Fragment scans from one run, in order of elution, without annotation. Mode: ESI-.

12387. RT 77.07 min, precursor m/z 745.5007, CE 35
255.3124: 100; 279.2813: 97; 415.3589: 22; 680.9760: 19; 507.4199: 18; 489.3312: 16; 391.4131: 7; 509.6125: 7; 465.4370: 5; 624.0661: 5

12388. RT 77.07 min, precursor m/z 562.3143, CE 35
502.3996: 100; 269.1609: 21; 431.2165: 4; 516.3116: 3; 277.3125: 2

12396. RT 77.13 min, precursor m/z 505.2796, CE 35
431.3416: 100; 413.4266: 51; 144.9485: 6

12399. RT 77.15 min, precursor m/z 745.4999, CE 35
279.2692: 100; 255.2892: 89; 415.3461: 38; 507.5221: 22; 681.2427: 19; 489.4317: 14; 391.2353: 8; 465.3033: 6; 483.5481: 5; 680.6415: 3

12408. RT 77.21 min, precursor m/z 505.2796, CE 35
431.3351: 100; 413.4416: 48; 144.9882: 5

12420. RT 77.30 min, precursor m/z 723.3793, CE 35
677.2621: 100; 397.2785: 8

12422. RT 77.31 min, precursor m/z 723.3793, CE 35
677.2465: 100; 678.3195: 14; 397.1906: 2

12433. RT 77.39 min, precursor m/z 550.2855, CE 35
490.4247: 100; 504.1170: 70; 454.2211: 59; 514.2689: 35; 219.8023: 34; 512.1465: 23; 200.7682: 21; 431.3583: 21; 439.9221: 20; 386.6692: 18

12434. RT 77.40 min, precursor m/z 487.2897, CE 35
251.1703: 100; 253.1959: 9; 235.1636: 3

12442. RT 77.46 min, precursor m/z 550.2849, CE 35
490.3273: 100; 532.4860: 25; 510.0241: 20; 517.9962: 10; 531.8088: 10; 202.2387: 9; 451.6572: 8; 307.3022: 8; 219.8307: 8; 410.4469: 7

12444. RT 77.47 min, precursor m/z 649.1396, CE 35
605.1945: 100; 617.7119: 10; 570.4055: 6; 466.4705: 5; 563.6412: 4; 326.9500: 4; 425.4021: 4; 589.3248: 4; 488.4686: 3; 603.2719: 3

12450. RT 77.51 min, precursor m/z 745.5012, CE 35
279.3403: 100; 255.3120: 65; 415.2599: 16; 465.4646: 12; 507.3212: 10; 483.3948: 8; 391.2389: 8; 613.0995: 6; 489.1814: 6; 681.1520: 4

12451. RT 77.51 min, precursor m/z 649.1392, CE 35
605.1702: 100; 631.3121: 22; 602.3062: 17; 630.3168: 8; 291.3550: 7; 477.4386: 6; 643.3906: 6; 553.3418: 6; 496.9166: 6; 612.4877: 5

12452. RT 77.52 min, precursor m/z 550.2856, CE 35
490.1696: 100; 454.3283: 71; 451.2608: 45; 514.4514: 31; 490.7927: 28; 406.3322: 22; 478.3865: 18; 272.2807: 18; 306.1139: 18; 528.9784: 16

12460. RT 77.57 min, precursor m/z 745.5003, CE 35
255.2392: 100; 279.3211: 67; 415.2946: 32; 489.4485: 27; 681.0498: 14; 507.3503: 14; 483.3355: 6; 465.4542: 5; 313.1844: 4; 727.2123: 3

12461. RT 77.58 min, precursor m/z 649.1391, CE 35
605.2596: 100; 602.2538: 20; 630.4230: 4; 413.1381: 3; 521.5474: 3; 558.9783: 3; 519.7194: 3; 598.0612: 3; 642.9751: 3; 418.4191: 3

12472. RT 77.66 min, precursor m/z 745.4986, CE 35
279.3434: 100; 415.2444: 27; 507.4306: 21; 681.1640: 16; 489.4446: 12; 465.4647: 8; 391.2884: 7; 699.3175: 6; 671.8596: 4; 727.1876: 3

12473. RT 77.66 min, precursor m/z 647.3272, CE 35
601.3167: 100; 629.3690: 5; 587.1846: 4; 455.2234: 3; 562.7639: 3; 617.2443: 3; 341.0944: 2; 582.8553: 2; 611.3629: 2

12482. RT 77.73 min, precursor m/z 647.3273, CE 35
601.4008: 100; 600.7556: 16; 629.2147: 4; 515.3276: 2; 633.4459: 2

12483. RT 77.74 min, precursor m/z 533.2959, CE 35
487.3642: 100; 251.3051: 66; 486.7642: 43; 515.1402: 14; 253.1426: 13; 441.3978: 7; 365.4026: 5; 235.0878: 4; 515.8704: 4; 496.9736: 4

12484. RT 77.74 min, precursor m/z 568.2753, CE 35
505.4500: 100; 305.9459: 10; 482.3953: 7; 528.2025: 5; 521.7840: 5; 432.2589: 4; 534.1660: 4; 531.5779: 3; 434.9582: 3; 540.1711: 3

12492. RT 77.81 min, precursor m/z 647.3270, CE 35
601.3480: 100; 593.2598: 5; 611.2878: 3; 533.3306: 2; 587.3323: 2; 563.4640: 2

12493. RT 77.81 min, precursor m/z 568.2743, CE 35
505.4172: 100; 549.5152: 24; 524.1380: 12; 551.2472: 7; 552.2450: 7; 516.6658: 7; 532.3043: 6; 550.2431: 6; 294.3114: 6; 287.8888: 5

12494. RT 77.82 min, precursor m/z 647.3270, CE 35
602.4308: 100; 585.0682: 13; 630.6094: 8; 617.9564: 8; 560.4064: 7; 431.3514: 5; 610.2324: 4; 629.7513: 3; 561.7943: 3; 328.3752: 3

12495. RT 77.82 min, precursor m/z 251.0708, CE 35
223.1538: 100; 209.0552: 57; 207.1750: 53; 224.0749: 30; 179.0788: 26; 233.1463: 23; 195.2311: 20; 208.1343: 17; 205.1148: 15; 100.9178: 11

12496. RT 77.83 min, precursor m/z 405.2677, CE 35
359.2176: 100; 341.2668: 32; 387.4073: 23; 345.2307: 3

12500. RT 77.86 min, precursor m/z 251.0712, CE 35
207.1690: 100; 223.1695: 98; 209.1193: 74; 232.7409: 72; 189.1899: 60; 193.8818: 54; 222.1335: 49; 137.0431: 43; 169.1023: 33; 162.9735: 31

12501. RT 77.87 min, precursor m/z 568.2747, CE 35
505.3067: 100; 522.5091: 21; 439.2691: 13; 523.8021: 13; 550.3694: 12; 549.2565: 12; 467.0376: 10; 311.3794: 7; 516.1115: 6; 232.1590: 5

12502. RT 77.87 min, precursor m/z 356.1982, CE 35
338.3931: 100; 214.1030: 82; 188.0347: 36; 341.2720: 33; 220.1833: 22; 328.2975: 21; 337.7228: 20; 213.0002: 18; 215.0908: 15; 189.1352: 14

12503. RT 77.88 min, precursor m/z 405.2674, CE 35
359.3015: 100; 341.4095: 28; 387.3216: 22

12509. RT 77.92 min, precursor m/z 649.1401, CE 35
605.3326: 100; 602.3981: 52; 603.2773: 17; 631.5152: 17; 630.6274: 8; 601.1797: 6; 623.3560: 4; 604.7277: 4; 529.2679: 4; 617.3555: 3

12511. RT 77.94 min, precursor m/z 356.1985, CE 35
214.1876: 100; 338.2146: 100; 341.2128: 40; 205.1628: 29; 337.1214: 27; 328.2413: 25; 188.0907: 24; 220.1039: 19; 271.0668: 18; 219.2015: 14

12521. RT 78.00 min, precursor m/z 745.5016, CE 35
255.2655: 100; 279.3410: 99; 681.1697: 16; 415.3101: 15; 483.4039: 11; 507.3113: 11; 391.2385: 9; 489.3051: 9; 671.0801: 5; 613.2692: 3

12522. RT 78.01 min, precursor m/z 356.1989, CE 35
214.1205: 100; 338.3155: 81; 188.0412: 52; 341.1441: 42; 220.1686: 31; 205.1662: 27; 213.2673: 27; 328.3173: 22; 219.0012: 22; 337.3403: 22

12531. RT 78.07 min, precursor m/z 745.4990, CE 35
279.2710: 100; 681.0674: 16; 415.3722: 15; 489.3561: 15; 507.4023: 10; 727.6896: 8; 483.2927: 7; 465.3687: 7; 699.2863: 6; 391.4251: 5

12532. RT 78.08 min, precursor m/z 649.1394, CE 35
605.3738: 100; 611.0528: 6; 602.3735: 5; 630.8001: 5; 333.2350: 5; 590.9804: 4; 421.2593: 3; 631.4434: 3; 391.3505: 3; 553.0340: 2

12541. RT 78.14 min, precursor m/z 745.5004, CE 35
279.3351: 100; 255.2938: 86; 415.3619: 34; 681.1522: 17; 483.4274: 13; 489.3669: 12; 727.4350: 8; 391.1929: 7; 507.4423: 6; 502.4345: 6

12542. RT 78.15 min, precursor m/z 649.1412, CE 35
605.3012: 100; 565.1971: 7; 543.6164: 6; 631.6024: 5; 585.7544: 5; 617.4647: 5; 507.2732: 4; 419.2953: 4; 630.6058: 3; 287.1783: 3

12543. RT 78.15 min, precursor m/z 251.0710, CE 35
223.1333: 100; 207.1082: 48; 233.2804: 43; 209.1699: 31; 179.1657: 23; 222.1171: 20; 124.1279: 20; 161.0490: 19; 205.0717: 16; 208.2133: 15

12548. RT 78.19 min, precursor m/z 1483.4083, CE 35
1380.9368: 100; 1127.9376: 81; 1455.2251: 74; 1411.7623: 62; 1439.1571: 60; 1438.2870: 39; 1151.1228: 19

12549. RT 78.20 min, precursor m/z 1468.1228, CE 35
1438.4771: 100; 1447.3152: 33; 1442.7830: 21; 1443.4009: 17; 1310.1838: 13; 1295.6183: 12; 1432.6724: 10; 1446.1404: 6; 1441.0380: 6; 1453.1315: 5

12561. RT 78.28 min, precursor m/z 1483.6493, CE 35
1409.9420: 100

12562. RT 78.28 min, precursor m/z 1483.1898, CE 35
1153.9708: 100

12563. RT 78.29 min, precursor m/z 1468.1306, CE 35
1438.3942: 100; 1447.1154: 33; 1443.1862: 27; 1295.9041: 17; 1452.8535: 13; 1432.3539: 11; 1437.2654: 11; 1428.2755: 6; 1310.3540: 4; 1439.2290: 4

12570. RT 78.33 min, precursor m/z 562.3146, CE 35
502.3437: 100

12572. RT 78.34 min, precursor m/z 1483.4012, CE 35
1352.8398: 100; 728.5624: 66

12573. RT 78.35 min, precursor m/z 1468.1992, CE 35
1438.4213: 100; 1447.0759: 29; 1443.0687: 22; 1295.5693: 16; 1432.4458: 12; 1310.1174: 12; 1453.0477: 11; 1428.2589: 8; 1365.5645: 5; 1437.0670: 5

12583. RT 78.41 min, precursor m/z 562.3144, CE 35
502.4127: 100

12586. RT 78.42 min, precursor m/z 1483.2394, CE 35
1421.1466: 100

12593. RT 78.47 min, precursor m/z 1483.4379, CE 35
1130.2815: 100

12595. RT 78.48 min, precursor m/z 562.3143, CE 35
502.3552: 100; 269.1376: 3

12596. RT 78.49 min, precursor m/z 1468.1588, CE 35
1438.3241: 100; 1446.8456: 32; 1442.7781: 21; 1452.9500: 17; 1295.6084: 15; 1310.1641: 15; 1428.2831: 15; 1443.3829: 15; 1432.7715: 11; 1447.4684: 9

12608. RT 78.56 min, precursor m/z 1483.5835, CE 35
1137.6462: 100; 1394.8822: 53

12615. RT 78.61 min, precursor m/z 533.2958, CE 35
487.3033: 100; 251.2895: 42; 501.2729: 9; 253.0305: 5; 357.1860: 4; 347.7004: 4; 515.3676: 4; 517.7443: 4; 497.3075: 3; 389.1535: 3

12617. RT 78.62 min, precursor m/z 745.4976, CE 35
415.1895: 100; 681.1227: 47; 489.2557: 44; 483.2698: 32; 507.4949: 30; 465.3806: 14; 391.3459: 13; 325.1119: 10; 463.4175: 10; 727.6229: 9

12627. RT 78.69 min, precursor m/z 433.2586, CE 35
145.0307: 100; 287.2554: 10; 387.1442: 8; 162.9331: 6; 415.4352: 4; 269.2348: 2

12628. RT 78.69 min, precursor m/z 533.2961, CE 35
487.1892: 100; 251.2641: 30; 501.1284: 12; 253.1229: 8; 445.4189: 5; 416.2238: 5; 457.2252: 3; 449.3151: 2; 244.0252: 2; 431.1181: 2

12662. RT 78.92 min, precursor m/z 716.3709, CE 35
636.5001: 100; 315.0273: 93; 712.4742: 52; 520.5375: 52; 366.8395: 45; 477.4645: 45; 659.5963: 38; 699.2459: 33; 294.2556: 32; 550.0620: 25

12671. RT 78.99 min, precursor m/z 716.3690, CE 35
698.1783: 100; 643.3834: 70; 555.6456: 33; 678.5176: 32; 654.4991: 32; 535.2068: 29; 461.5431: 20; 661.0548: 20; 288.2080: 18; 653.7352: 16

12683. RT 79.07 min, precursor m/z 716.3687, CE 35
669.5159: 100; 672.1471: 94; 610.1873: 89; 676.0923: 68; 698.9129: 66; 369.1274: 56; 673.6104: 54; 591.2947: 48; 697.6670: 45; 481.4520: 43

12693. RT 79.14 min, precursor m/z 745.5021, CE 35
279.3373: 100; 255.2487: 71; 681.0487: 21; 415.1888: 18; 489.3781: 10; 507.3298: 10; 483.2948: 6; 391.2844: 6; 545.4769: 3; 659.0601: 2

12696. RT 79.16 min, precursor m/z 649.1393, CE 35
605.3299: 100; 604.7179: 14; 602.7500: 13; 396.9832: 10; 327.2105: 10; 630.6863: 6; 469.6781: 6; 279.2755: 5; 613.4662: 5; 423.3951: 5

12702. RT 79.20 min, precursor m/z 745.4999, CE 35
279.3037: 100; 681.0402: 15; 507.2814: 15; 415.4141: 13; 483.4413: 8; 489.4785: 6; 465.3680: 4; 727.2076: 3; 445.8091: 2

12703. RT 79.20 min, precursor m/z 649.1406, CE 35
605.3055: 100; 279.2508: 13; 217.0150: 10; 575.3220: 9; 280.3357: 9; 521.2812: 8; 630.6523: 8; 603.3279: 6; 341.2667: 5; 629.1437: 5

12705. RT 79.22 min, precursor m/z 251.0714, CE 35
207.0167: 100; 209.1089: 89; 233.1987: 48; 208.1589: 30; 223.2200: 28; 194.0844: 20; 235.1943: 17; 149.0044: 16; 119.1580: 12; 205.1440: 10

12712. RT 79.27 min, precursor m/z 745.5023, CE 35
279.3483: 100; 255.3209: 65; 489.3024: 19; 415.3256: 17; 680.8419: 16; 507.3497: 14; 465.4941: 13; 391.1763: 9; 727.0386: 7; 727.6794: 2

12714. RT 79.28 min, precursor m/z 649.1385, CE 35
605.2726: 100; 603.2620: 6; 630.2286: 4; 486.5428: 4; 335.1148: 3; 340.9208: 3; 564.4849: 3; 528.4962: 3; 465.0417: 3; 631.6099: 2

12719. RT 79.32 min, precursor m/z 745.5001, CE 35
279.3477: 100; 280.3167: 73; 256.3003: 39; 484.2444: 16; 724.1679: 16; 416.4154: 15; 391.3001: 12; 415.3870: 11; 489.2651: 8; 728.0775: 8

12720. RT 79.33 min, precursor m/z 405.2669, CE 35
359.3851: 100; 341.3746: 36; 387.3848: 24; 358.7384: 14

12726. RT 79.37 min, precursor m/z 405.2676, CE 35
359.3001: 100; 341.4185: 26; 387.3283: 17

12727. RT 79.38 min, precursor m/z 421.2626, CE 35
357.4138: 100; 375.1393: 66; 325.3170: 26; 403.3053: 23; 343.3573: 13; 386.0808: 6; 236.7933: 6; 297.2788: 6; 407.3060: 6; 377.3335: 5

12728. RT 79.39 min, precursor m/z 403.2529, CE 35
339.2923: 100; 357.2757: 90; 385.4306: 28; 375.1537: 11; 275.1274: 10; 367.1342: 10; 359.2893: 7; 343.1355: 6; 339.9456: 6; 341.2748: 6

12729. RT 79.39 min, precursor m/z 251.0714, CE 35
207.2578: 100; 209.2557: 93; 223.0272: 64; 233.2408: 50; 221.9121: 43; 208.0512: 42; 163.1220: 37; 160.9047: 35; 146.0642: 32; 235.0582: 18

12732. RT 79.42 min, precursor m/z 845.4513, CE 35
585.3494: 100; 567.2886: 43; 781.1630: 15; 549.4494: 9; 827.4809: 9; 397.2643: 8; 415.2737: 7; 665.4051: 6; 801.5580: 5; 405.3289: 4

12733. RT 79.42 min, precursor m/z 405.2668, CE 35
359.2047: 100; 341.3837: 21; 387.3492: 15

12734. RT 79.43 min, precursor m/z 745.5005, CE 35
279.3507: 100; 255.2050: 82; 490.4172: 39; 507.3347: 28; 416.4230: 22; 415.3018: 21; 508.3746: 15; 466.2814: 13; 392.1151: 12; 728.5225: 12

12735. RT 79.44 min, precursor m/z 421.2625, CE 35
357.4094: 100; 375.1233: 43; 325.2626: 28; 339.3562: 25; 403.4547: 21; 377.1879: 10; 321.3716: 8; 361.2712: 7; 161.2052: 6; 244.9792: 4

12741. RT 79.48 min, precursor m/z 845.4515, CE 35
585.3447: 100; 567.4939: 37; 781.0919: 10; 397.1382: 8; 800.9897: 5; 827.3144: 5; 665.3434: 5; 683.6105: 5; 586.4164: 4; 405.3105: 4

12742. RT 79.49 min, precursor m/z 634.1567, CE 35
588.1210: 100; 615.4455: 76; 557.3994: 47; 517.1964: 40; 461.4040: 38; 463.5328: 31; 479.5407: 26; 597.6182: 24; 499.2928: 20; 617.1243: 20

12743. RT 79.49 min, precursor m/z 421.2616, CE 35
357.3737: 100; 374.8714: 27; 339.3942: 21; 325.3725: 20; 403.1558: 14; 279.2217: 13; 377.3449: 12; 341.3257: 9; 329.3397: 7; 213.1295: 7

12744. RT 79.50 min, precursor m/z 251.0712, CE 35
207.1792: 100; 233.2553: 36; 223.0462: 31; 86.8631: 22; 208.1393: 21; 160.9381: 20; 195.2312: 11; 209.0175: 10; 235.2592: 10; 167.0457: 7

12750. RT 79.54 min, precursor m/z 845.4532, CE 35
585.3054: 100; 567.2565: 45; 781.2440: 11; 827.5323: 11; 415.2750: 10; 397.2445: 10; 801.3634: 8; 799.6737: 6; 787.7288: 5; 567.8859: 4

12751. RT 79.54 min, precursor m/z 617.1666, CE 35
571.3226: 100; 570.6725: 5; 487.1890: 3; 191.0388: 2

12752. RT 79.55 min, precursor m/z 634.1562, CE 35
616.4587: 100; 615.4495: 89; 587.4144: 32; 611.2088: 24; 325.3605: 19; 556.1164: 17; 566.1335: 17; 391.4515: 14; 303.1881: 13; 322.9222: 13

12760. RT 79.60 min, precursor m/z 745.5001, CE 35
279.3210: 100; 415.2883: 31; 489.4318: 18; 681.1063: 17; 507.5137: 16; 465.4464: 10; 483.5292: 4; 613.0922: 3; 727.5189: 3; 311.1296: 2

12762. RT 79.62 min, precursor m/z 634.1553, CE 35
616.1453: 100; 323.3926: 36; 598.4240: 29; 351.1095: 23; 588.3924: 22; 309.2897: 21; 615.4794: 18; 254.9052: 12; 449.5353: 11; 283.2411: 11

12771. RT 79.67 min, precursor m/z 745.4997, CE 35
279.2504: 100; 255.2502: 83; 415.4202: 25; 489.4347: 11; 465.1996: 10; 507.3419: 8; 483.2928: 8; 681.1177: 8; 391.2596: 3; 655.1196: 3

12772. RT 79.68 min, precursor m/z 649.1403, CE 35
605.3131: 100; 630.8320: 10; 477.3971: 8; 591.2971: 8; 589.1068: 7; 565.5852: 6; 611.3704: 6; 617.5011: 5; 586.1851: 4; 497.5291: 4

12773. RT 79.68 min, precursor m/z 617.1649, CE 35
571.2578: 100; 525.3060: 15; 308.8882: 3; 573.3610: 3

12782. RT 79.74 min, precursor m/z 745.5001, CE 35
279.3323: 100; 255.3100: 75; 681.1331: 20; 489.3151: 17; 415.2228: 16; 507.4613: 10; 483.5263: 7; 727.7004: 7; 391.2216: 6; 465.5011: 5

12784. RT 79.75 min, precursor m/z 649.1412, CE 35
605.3559: 100; 630.5355: 11; 603.3164: 9; 612.6611: 8; 457.3124: 7; 561.5168: 7; 279.2736: 7; 602.4669: 6; 485.2595: 5; 517.3990: 5

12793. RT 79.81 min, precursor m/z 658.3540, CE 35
612.4800: 100; 611.6956: 77; 595.1961: 48; 639.3936: 42; 393.4066: 39; 309.8902: 34; 596.1536: 27; 613.2164: 26; 288.9780: 21; 502.7053: 20

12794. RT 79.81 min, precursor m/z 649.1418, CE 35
605.2820: 100; 603.2521: 10; 310.1544: 10; 602.3900: 9; 631.6677: 9; 632.4091: 8; 441.4521: 7; 395.4587: 7; 280.3478: 6; 615.9965: 5

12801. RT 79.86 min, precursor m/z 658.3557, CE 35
612.2557: 100; 641.3803: 60; 515.8607: 48; 476.2943: 41; 577.3854: 39; 595.2757: 39; 498.1402: 37; 640.3055: 34; 490.3937: 30; 614.6446: 29

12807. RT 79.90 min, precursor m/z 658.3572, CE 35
476.3571: 100; 640.4531: 58; 611.7732: 28; 548.6677: 23; 614.5408: 21; 449.4676: 18; 462.4819: 16; 600.2372: 15; 573.3146: 11; 598.1080: 11

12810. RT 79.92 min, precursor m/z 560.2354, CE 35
476.4060: 100; 399.1106: 11; 514.2590: 10; 424.2452: 9; 437.6765: 5; 429.3810: 4; 344.2679: 3; 482.6901: 3; 370.9462: 3; 524.3911: 3

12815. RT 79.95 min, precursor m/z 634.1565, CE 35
615.5756: 100; 556.0106: 44; 445.4651: 35; 588.6750: 34; 513.4677: 26; 597.7939: 24; 182.0738: 21; 550.2090: 19; 401.3969: 19; 461.2794: 18

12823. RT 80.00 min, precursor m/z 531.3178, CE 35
207.1602: 100; 485.1087: 62; 496.2141: 53; 439.3864: 20; 295.1580: 20; 365.2534: 16; 361.2122: 16; 435.4393: 14; 503.2111: 13; 327.2244: 12

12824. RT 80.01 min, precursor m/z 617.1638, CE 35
571.2856: 100; 525.4244: 64; 309.0228: 9; 599.5726: 5; 355.3412: 5; 486.9090: 4; 515.2977: 4; 389.3931: 3; 565.4600: 3; 347.8616: 3

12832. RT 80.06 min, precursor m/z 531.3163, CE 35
207.1571: 100; 496.2374: 57; 439.2608: 55; 470.8356: 45; 485.3265: 25; 503.3580: 19; 513.4740: 16; 315.1932: 11; 451.3251: 10; 502.3580: 7

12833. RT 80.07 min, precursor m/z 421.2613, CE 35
357.3438: 100; 375.3542: 67; 403.0991: 67; 325.3207: 65; 339.2310: 45; 377.3799: 27; 340.9515: 18; 385.6913: 17; 272.0669: 10; 317.3265: 10

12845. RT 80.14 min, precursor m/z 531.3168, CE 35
485.2848: 100; 207.1292: 70; 513.2238: 37; 439.7082: 21; 243.0192: 21; 457.3806: 17; 323.0757: 15; 447.3985: 14; 487.5400: 14; 330.9674: 12

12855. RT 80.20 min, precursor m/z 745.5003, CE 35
279.2485: 100; 415.2831: 21; 489.2896: 19; 681.1199: 16; 483.4941: 12; 507.3331: 10; 699.4632: 4; 709.1250: 4; 718.2640: 3; 727.6323: 3

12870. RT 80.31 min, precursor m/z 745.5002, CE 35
279.3446: 100; 255.2424: 91; 507.4106: 20; 415.2735: 18; 483.1837: 12; 681.1927: 11; 489.3375: 11; 391.2604: 8; 699.1334: 6; 465.2692: 5

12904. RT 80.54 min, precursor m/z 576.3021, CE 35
532.4703: 100; 412.3169: 78; 530.4744: 68; 440.1444: 60; 548.3383: 56; 359.0086: 53; 517.1578: 44; 476.4213: 37; 365.2938: 36; 418.7473: 28

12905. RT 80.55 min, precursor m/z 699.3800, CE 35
653.2711: 100; 631.4745: 11; 397.2315: 4

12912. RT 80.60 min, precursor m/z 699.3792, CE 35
653.2983: 100; 397.2529: 4; 631.4966: 2

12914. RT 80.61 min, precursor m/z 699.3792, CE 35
654.4256: 100; 653.3043: 27; 632.5193: 12; 631.3490: 5; 397.2397: 4; 551.4922: 3; 668.4435: 3; 616.6597: 2; 656.3760: 2

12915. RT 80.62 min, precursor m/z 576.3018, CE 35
530.4247: 100; 433.3382: 87; 558.1910: 72; 336.2234: 51; 532.1140: 47; 550.7731: 42; 298.1837: 37; 255.2200: 34; 502.8368: 32; 309.1916: 27

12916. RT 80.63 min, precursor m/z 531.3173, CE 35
484.8904: 100; 207.1225: 86; 295.3159: 48; 496.1448: 40; 513.3977: 36; 487.8923: 22; 356.9722: 21; 485.5574: 15; 439.5002: 13; 405.4065: 13

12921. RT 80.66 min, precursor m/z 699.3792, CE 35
653.2416: 100; 397.2548: 9

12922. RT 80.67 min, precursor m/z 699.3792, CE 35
654.4504: 100; 653.5571: 45; 631.5299: 10; 397.3041: 6; 632.7545: 5; 398.0469: 4; 683.4483: 3; 571.2322: 2

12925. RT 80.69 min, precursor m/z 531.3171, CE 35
485.0566: 100; 207.1410: 73; 496.2661: 20; 447.7913: 14; 265.0904: 13; 466.9264: 9; 463.0380: 8; 514.3832: 8; 327.3611: 7; 375.3306: 7

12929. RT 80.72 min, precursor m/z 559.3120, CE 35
513.1328: 100; 277.3400: 93; 253.2304: 9; 515.5615: 2

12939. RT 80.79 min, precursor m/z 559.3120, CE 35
513.1165: 100; 277.3185: 91; 252.9167: 7; 523.1702: 2; 515.4288: 2

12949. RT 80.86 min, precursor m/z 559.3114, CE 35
277.2916: 100; 513.2188: 81; 235.1637: 6; 515.4233: 6; 253.1927: 5; 330.8370: 3; 439.1549: 3; 457.3813: 2; 514.1402: 2

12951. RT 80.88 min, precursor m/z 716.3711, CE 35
638.3757: 100; 669.9872: 97; 644.3998: 85; 569.3870: 83; 463.2323: 68; 642.3368: 61; 653.1684: 55; 344.9584: 54; 648.8376: 49; 552.1606: 48

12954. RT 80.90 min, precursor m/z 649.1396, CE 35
605.3300: 100; 630.7359: 12; 434.4490: 9; 399.3154: 9; 613.6253: 7; 275.7464: 6; 585.1512: 5; 448.4994: 5; 519.4033: 5; 309.2790: 4

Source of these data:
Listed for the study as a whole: Petroselinum crispum, blank sample
Instrument: LTQ-FT (Thermo Fisher Scientific)
This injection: organism: Petroselinum crispum; tissue: shoot; treatment: cultivation shelf grown
Project: LC-MS analysis of parsley
Repository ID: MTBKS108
